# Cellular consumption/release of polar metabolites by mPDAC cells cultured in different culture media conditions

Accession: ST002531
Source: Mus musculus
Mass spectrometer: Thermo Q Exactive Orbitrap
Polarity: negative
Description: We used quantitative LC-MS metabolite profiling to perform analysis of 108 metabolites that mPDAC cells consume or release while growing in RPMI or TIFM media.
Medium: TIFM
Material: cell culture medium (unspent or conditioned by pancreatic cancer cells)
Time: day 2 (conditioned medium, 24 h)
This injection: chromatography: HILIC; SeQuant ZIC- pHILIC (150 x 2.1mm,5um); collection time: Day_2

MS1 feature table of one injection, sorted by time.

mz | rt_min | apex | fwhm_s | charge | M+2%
94.978 | 13.99 | 8.7e4 | 18 | - | -
397.044 | 13.99 | 3.5e4 | 22 | - | -
239.873 | 14.01 | 5.8e4 | 38 | - | -
163.989 | 14.01 | 2.2e4 | 44 | - | -
313.933 | 14.03 | 1.6e5 | 65 | - | -
151.120 | 14.03 | 1.3e5 | 23 | - | -
172.967 | 14.03 | 5.7e4 | 24 | - | -
236.872 | 14.03 | 4.6e4 | 42 | - | -
156.079 | 14.03 | 3.4e4 | 23 | - | -
185.092 | 14.03 | 2.6e4 | 19 | - | -
865.185 | 14.03 | 2.2e4 | 13 | - | -
172.971 | 14.05 | 6.5e4 | 6 | - | -
408.669 | 14.05 | 2.4e4 | 63 | - | -
172.938 | 14.05 | 2.3e4 | 22 | - | -
241.088 | 14.05 | 2.1e4 | 24 | - | -
319.066 | 14.07 | 2.4e5 | 19 | 1 | -
236.955 | 14.07 | 6.0e4 | 61 | - | -
159.493 | 14.07 | 3.5e4 | 19 | - | -
391.912 | 14.07 | 2.5e4 | 25 | - | -
313.188 | 14.07 | 2.4e4 | 12 | - | -
74.025 | 14.07 | 2.4e4 | 67 | - | -
211.099 | 14.07 | 2.0e4 | 55 | - | -
325.086 | 14.09 | 4.4e4 | 13 | - | -
159.551 | 14.11 | 2.2e4 | 61 | - | -
154.089 | 14.11 | 2.1e4 | 53 | - | -
257.927 | 14.15 | 2.0e4 | 52 | - | -
94.994 | 14.17 | 1.2e5 | 16 | - | -
321.063 | 14.17 | 2.3e4 | 14 | - | -
229.082 | 14.17 | 2.0e4 | 22 | - | -
423.947 | 14.21 | 3.2e4 | 6 | - | -
127.012 | 14.21 | 3.0e4 | 22 | - | -
314.933 | 14.21 | 2.9e4 | 42 | - | -
136.045 | 14.23 | 6.2e4 | 17 | - | -
136.938 | 14.23 | 3.4e4 | 35 | - | -
371.871 | 14.23 | 2.5e4 | 52 | - | -
130.088 | 14.23 | 2.2e4 | 105 | - | -
364.892 | 14.27 | 2.4e4 | 21 | - | -
172.972 | 14.29 | 6.6e4 | 30 | - | -
115.005 | 14.29 | 4.8e4 | 28 | - | -
200.988 | 14.29 | 2.2e4 | 27 | - | -
